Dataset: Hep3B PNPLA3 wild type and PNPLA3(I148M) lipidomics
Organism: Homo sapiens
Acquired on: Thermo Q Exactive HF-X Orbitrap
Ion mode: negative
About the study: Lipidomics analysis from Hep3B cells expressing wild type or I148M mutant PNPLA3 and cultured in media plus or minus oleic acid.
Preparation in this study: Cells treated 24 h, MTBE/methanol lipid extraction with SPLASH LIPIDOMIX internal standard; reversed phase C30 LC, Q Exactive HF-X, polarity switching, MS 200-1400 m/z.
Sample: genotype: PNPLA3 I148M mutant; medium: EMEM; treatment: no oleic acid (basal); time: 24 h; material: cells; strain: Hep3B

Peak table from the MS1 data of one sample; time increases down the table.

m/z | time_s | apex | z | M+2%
210.8836 | 44 | 1.0e5 | - | -
212.8814 | 44 | 7.4e4 | - | -
260.8156 | 47 | 2.9e5 | - | -
223.8388 | 47 | 1.7e5 | - | -
203.8438 | 48 | 3.5e5 | - | -
211.8304 | 48 | 3.0e5 | - | -
214.4324 | 48 | 2.1e5 | - | -
343.9098 | 48 | 1.6e5 | - | -
289.0677 | 48 | 1.2e5 | - | -
229.9201 | 48 | 9.1e4 | - | -
202.8019 | 49 | 1.9e5 | - | -
206.8394 | 49 | 1.3e5 | - | -
277.8210 | 49 | 9.5e4 | - | -
214.4281 | 50 | 1.8e5 | - | -
279.0387 | 50 | 1.2e5 | - | -
225.8969 | 50 | 7.2e4 | - | -
232.9143 | 50 | 5.1e4 | - | -
228.9024 | 51 | 2.9e5 | - | -
245.0428 | 51 | 2.5e5 | - | -
302.8268 | 51 | 1.9e5 | - | -
292.0721 | 51 | 1.8e5 | - | -
268.8009 | 51 | 1.8e5 | - | -
220.8706 | 51 | 9.6e4 | - | -
240.9284 | 52 | 3.3e5 | - | -
312.0949 | 52 | 2.7e5 | - | -
298.8871 | 52 | 2.6e5 | - | -
308.9159 | 52 | 2.6e5 | - | -
364.8775 | 52 | 2.1e5 | - | -
322.8929 | 52 | 2.0e5 | - | -
230.8995 | 52 | 1.9e5 | - | -
243.0619 | 52 | 1.8e5 | - | -
369.0437 | 52 | 1.5e5 | - | -
286.8613 | 52 | 1.5e5 | - | -
254.9054 | 52 | 1.4e5 | - | -
432.8647 | 52 | 1.1e5 | - | -
335.0611 | 52 | 7.0e4 | - | -
332.9217 | 53 | 2.4e5 | - | -
218.1029 | 53 | 1.8e5 | 1 | -
370.0883 | 53 | 1.7e5 | - | -
282.0359 | 53 | 1.4e5 | - | -
202.9283 | 53 | 1.1e5 | - | -
226.9655 | 53 | 7.6e4 | - | -
520.9098 | 53 | 6.9e4 | - | -
213.0147 | 53 | 4.2e4 | - | -
248.9020 | 54 | 1.8e5 | - | -
378.9181 | 54 | 4.5e4 | - | -
242.9433 | 55 | 2.2e5 | - | -
310.9308 | 55 | 9.0e4 | - | -
262.0748 | 55 | 4.7e4 | - | -
219.8782 | 56 | 4.7e4 | - | -
219.0486 | 56 | 4.6e4 | - | -
260.9031 | 56 | 4.4e4 | - | -
262.9000 | 56 | 4.2e4 | - | -
588.8973 | 56 | 3.6e4 | - | -
227.0710 | 57 | 1.7e5 | 1 | -
411.1600 | 57 | 8.6e4 | 1 | -
222.8778 | 57 | 7.9e4 | - | -
220.8770 | 57 | 5.8e4 | - | -
238.0719 | 57 | 5.1e4 | - | -
216.8792 | 57 | 4.5e4 | - | -
333.1131 | 57 | 4.4e4 | - | -
305.0817 | 57 | 4.4e4 | - | -
304.1091 | 57 | 4.2e4 | - | -
221.8784 | 57 | 3.6e4 | - | -
565.0798 | 57 | 3.6e4 | - | -
447.1341 | 58 | 2.1e5 | 1 | 6
211.0971 | 58 | 1.0e5 | - | -
543.0730 | 58 | 7.3e4 | 1 | -
922.4811 | 58 | 7.0e4 | 1 | -
517.2019 | 58 | 3.6e4 | - | -
242.1759 | 59 | 1.8e5 | 1 | -
305.1183 | 59 | 1.4e5 | - | -
473.1814 | 59 | 4.1e4 | 1 | -
285.0768 | 60 | 3.0e5 | 1 | -
294.1348 | 60 | 3.7e4 | 1 | -
295.1550 | 61 | 9.8e4 | 1 | -
491.1923 | 61 | 7.9e4 | 1 | -
433.1403 | 64 | 1.6e5 | 1 | 7
258.0771 | 64 | 5.7e4 | - | -
224.8031 | 65 | 6.0e4 | - | -
226.8009 | 65 | 4.2e4 | - | -
210.8836 | 66 | 1.9e5 | - | -
212.8814 | 66 | 1.3e5 | - | -
423.1637 | 66 | 1.0e5 | 1 | -
401.1792 | 66 | 4.1e4 | - | -
235.1700 | 69 | 3.6e4 | - | -
297.1529 | 70 | 3.4e5 | 1 | 5
280.1554 | 70 | 3.9e4 | - | -
239.0670 | 70 | 3.7e4 | - | -
293.1758 | 71 | 3.3e5 | 1 | 3
239.1286 | 71 | 1.0e5 | 1 | -
236.1051 | 71 | 7.2e4 | - | -
221.1544 | 71 | 5.7e4 | - | -
407.1686 | 71 | 3.7e4 | - | -
356.0752 | 72 | 2.5e5 | 1 | -
278.1398 | 73 | 5.0e4 | 1 | -
387.2864 | 74 | 1.6e5 | 1 | -
308.0751 | 74 | 6.4e4 | - | -
293.1395 | 79 | 7.6e4 | - | -
353.2004 | 80 | 2.2e5 | 1 | 5
